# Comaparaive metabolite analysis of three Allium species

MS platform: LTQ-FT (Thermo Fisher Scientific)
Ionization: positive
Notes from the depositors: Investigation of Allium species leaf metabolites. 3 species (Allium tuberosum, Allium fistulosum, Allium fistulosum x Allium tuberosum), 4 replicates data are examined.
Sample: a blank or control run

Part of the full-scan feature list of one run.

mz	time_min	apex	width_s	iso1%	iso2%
309.991	4.96	4.7e4	6	-	-
610.306	4.96	4.7e4	6	-	-
1360.765	4.96	3.6e4	30	-	-
818.398	4.96	3.6e4	7	-	-
415.198	4.96	3.3e4	11	-	-
812.919	4.96	3.3e4	6	-	-
541.283	4.96	3.2e4	6	-	-
553.931	4.96	3.1e4	24	-	-
1186.655	4.96	2.9e4	18	-	-
810.472	4.96	2.8e4	7	119	-
821.898	4.96	2.7e4	7	-	-
1495.677	4.96	2.7e4	12	-	-
269.812	4.96	2.5e4	9	-	-
811.343	4.96	2.4e4	17	-	-
821.409	4.96	2.4e4	24	-	-
579.270	4.96	2.4e4	4	-	-
415.449	4.96	2.3e4	16	-	-
1218.518	4.96	2.2e4	12	-	-
816.987	4.96	2.1e4	47	-	-
811.941	4.96	2.1e4	11	-	-
1254.539	4.96	2.0e4	35	-	-
810.319	4.96	2.0e4	8	72	-
1139.616	4.96	1.9e4	8	-	-
269.948	4.96	1.7e4	42	-	-
810.295	4.96	1.7e4	24	-	-
810.484	4.96	1.6e4	16	87	-
818.900	4.96	1.6e4	18	-	-
1104.710	4.96	1.6e4	12	-	-
309.987	4.96	1.5e4	9	-	-
553.587	4.96	1.4e4	15	-	-
1361.816	4.96	1.4e4	16	-	-
609.193	4.96	1.3e4	9	-	-
810.248	4.96	1.2e4	14	-	-
376.031	4.96	9.6e3	37	-	-
311.999	4.99	2.5e4	13	-	-
820.155	4.99	1.5e4	12	-	-
540.605	4.99	1.4e4	17	144	-
1217.602	4.99	1.3e4	59	-	-
548.271	5.04	1.9e4	17	-	-
829.876	5.04	1.8e4	17	-	-
1220.569	5.04	1.1e4	29	-	-
1147.076	5.19	1.7e4	8	-	-
1116.563	5.19	1.3e4	14	-	-
1361.711	5.32	9.9e3	24	-	-
844.461	5.34	1.5e4	79	-	-
570.316	5.34	9.1e3	29	-	-
810.955	5.37	5.7e4	10	-	-
311.992	5.37	3.3e4	9	-	-
553.932	5.37	3.0e4	12	-	-
810.321	5.37	2.6e4	7	57	-
311.998	5.37	2.4e4	9	-	-
609.230	5.37	2.0e4	6	-	-
553.254	5.37	1.8e4	21	-	-
609.220	5.37	1.4e4	35	-	-
609.332	5.37	1.0e4	20	-	-
609.207	5.37	1.0e4	16	-	-
608.269	5.37	9.5e3	27	-	-
313.994	5.39	1.6e4	10	-	-
834.411	5.42	4.1e4	7	-	-
1080.555	5.42	4.0e4	18	-	-
415.449	5.42	3.5e4	12	-	-
810.482	5.42	2.5e4	16	-	-
1104.706	5.42	2.1e4	10	-	-
810.296	5.42	1.9e4	10	-	-
1361.208	5.42	1.4e4	12	-	-
810.259	5.42	1.2e4	12	-	-
810.282	5.42	1.1e4	21	-	-
611.314	5.42	1.0e4	15	-	-
380.033	5.44	3.3e4	26	-	-
548.271	5.44	1.2e4	9	-	-
811.892	5.52	1.3e4	11	-	-
267.951	5.54	6.0e4	41	-	-
609.232	5.59	1.5e4	14	-	-
312.000	5.59	1.4e4	8	-	-
548.271	5.64	2.7e4	12	-	-
539.614	5.64	2.3e4	14	-	-
1254.539	5.64	1.8e4	32	-	-
394.372	5.64	1.7e4	8	-	-
269.813	5.64	1.6e4	8	-	-
579.272	5.64	1.6e4	23	-	-
986.312	5.64	1.5e4	45	-	-
810.498	5.64	1.2e4	14	-	-
810.267	5.64	1.2e4	35	-	-
811.846	5.64	1.0e4	6	-	-
1147.078	5.67	1.0e4	12	-	-
820.154	5.67	1.0e4	12	-	-
1495.656	5.74	1.0e4	12	-	-
1124.650	5.77	1.3e4	27	-	-
309.993	5.85	3.3e4	10	-	-
541.283	5.87	2.0e4	6	-	-
1336.881	5.87	9.4e3	14	-	-
311.002	5.90	6.6e4	7	-	-
310.002	5.90	4.1e4	6	-	-
304.636	5.90	3.7e4	15	-	-
609.220	5.90	1.3e4	17	-	-
821.914	5.90	1.2e4	9	-	-
380.034	5.92	3.0e4	7	-	-
820.156	5.92	1.0e4	18	-	-
626.346	5.92	9.7e3	12	-	-
539.625	5.95	1.1e4	14	-	-
265.954	5.97	6.0e4	6	-	-
984.316	5.97	1.7e4	67	-	-
1081.562	6.00	9.1e3	14	-	-
810.485	6.00	9.1e3	26	-	-
308.004	6.02	3.9e4	5	-	-
830.894	6.05	1.8e4	14	-	-
810.287	6.12	1.5e4	11	99	-
540.939	6.12	1.3e4	10	86	-
540.605	6.15	2.9e4	10	-	-
610.244	6.15	1.5e4	8	-	-
376.031	6.15	1.0e4	15	-	-
378.028	6.15	9.0e3	32	-	-
268.061	6.21	1.5e4	9	-	-
259.050	6.24	2.2e4	13	-	-
227.983	6.27	3.7e4	9	-	-
609.259	6.27	2.1e4	13	-	-
540.145	6.30	1.4e4	33	-	-
482.160	6.34	1.6e4	14	-	-
378.039	6.34	1.5e4	42	-	-
537.130	6.37	9.5e3	31	-	-
241.074	6.40	5.1e4	10	-	-
379.038	6.40	3.8e4	51	-	-
152.128	6.40	2.8e4	16	-	-
389.100	6.40	1.2e4	37	-	-
463.136	6.43	4.4e4	17	-	-
223.064	6.43	2.6e4	10	-	-
446.119	6.43	2.2e4	16	-	-
376.032	6.43	1.2e4	44	-	-
371.101	6.47	2.1e4	68	-	-
249.206	6.50	6.2e4	16	-	-
480.141	6.50	1.1e4	20	-	-
227.983	6.53	3.6e4	31	-	-
334.116	6.53	3.1e4	25	-	-
297.082	6.53	1.8e4	31	-	-
195.088	6.53	1.7e4	20	-	-
406.131	6.53	1.5e4	16	-	-
249.201	6.53	1.1e4	25	-	-
266.232	6.57	6.3e4	10	-	-
445.120	6.57	5.9e4	56	37	-
389.116	6.60	4.0e4	59	-	-
466.127	6.60	2.7e4	70	-	-
287.221	6.60	1.4e4	12	-	-
249.207	6.63	4.4e4	6	26	-
316.092	6.63	4.0e4	72	-	-
223.064	6.63	3.4e4	25	-	-
224.186	6.63	2.4e4	31	-	-
519.138	6.63	2.3e4	43	-	-
483.049	6.63	1.7e4	23	-	-
409.135	6.63	1.2e4	8	-	-
467.124	6.63	1.1e4	20	-	-
483.153	6.66	2.2e4	37	-	-
381.035	6.66	2.0e4	35	-	-
537.157	6.70	2.7e4	33	-	-
182.985	6.70	2.2e4	51	-	-
554.193	6.70	1.4e4	14	-	-
610.181	6.70	1.2e4	14	-	-
274.011	6.70	1.1e4	12	-	-
250.991	6.73	4.4e4	29	-	-
232.980	6.73	2.5e4	41	-	-
415.017	6.73	2.4e4	51	-	-
258.101	6.73	1.6e4	8	-	-
702.214	6.73	1.3e4	18	-	-
292.017	6.73	1.1e4	33	-	-
610.294	6.76	1.7e4	39	-	-
278.986	6.76	1.5e4	27	-	-
537.165	6.76	1.2e4	31	-	-
445.174	6.79	1.6e4	43	-	-
447.117	6.79	1.4e4	12	-	-
554.153	6.79	1.1e4	16	-	-
484.151	6.79	9.5e3	8	-	-
195.088	6.83	3.1e4	47	-	-
488.028	6.83	2.1e4	37	-	-
590.060	6.83	2.1e4	62	-	-
333.123	6.83	1.6e4	31	-	-
265.006	6.86	6.5e4	10	-	-
539.146	6.86	4.6e4	86	-	-
227.983	6.86	3.4e4	25	-	-
509.193	6.86	2.1e4	23	-	-
376.042	6.86	1.7e4	48	-	-
389.101	6.89	1.8e4	53	-	-
376.028	6.89	1.7e4	43	-	-
306.999	6.92	5.9e4	55	-	-
414.010	6.92	3.0e4	47	-	-
282.101	6.92	2.9e4	47	-	-
563.055	6.92	2.6e4	53	-	-
463.142	6.92	2.4e4	55	-	-
317.090	6.92	2.3e4	72	-	-
224.012	6.95	5.4e4	10	-	-
218.982	6.95	2.2e4	12	-	-
583.205	6.95	2.2e4	33	-	-
470.357	6.95	2.1e4	16	-	-
482.162	6.95	1.3e4	18	-	-
297.082	6.99	1.9e4	24	-	-
332.123	6.99	1.8e4	41	-	-
656.225	6.99	1.6e4	19	-	-
406.147	6.99	1.3e4	14	-	-
481.143	6.99	1.2e4	26	-	-
463.116	7.02	3.9e4	74	-	-
381.017	7.02	3.3e4	45	-	-
489.036	7.02	3.3e4	55	-	-
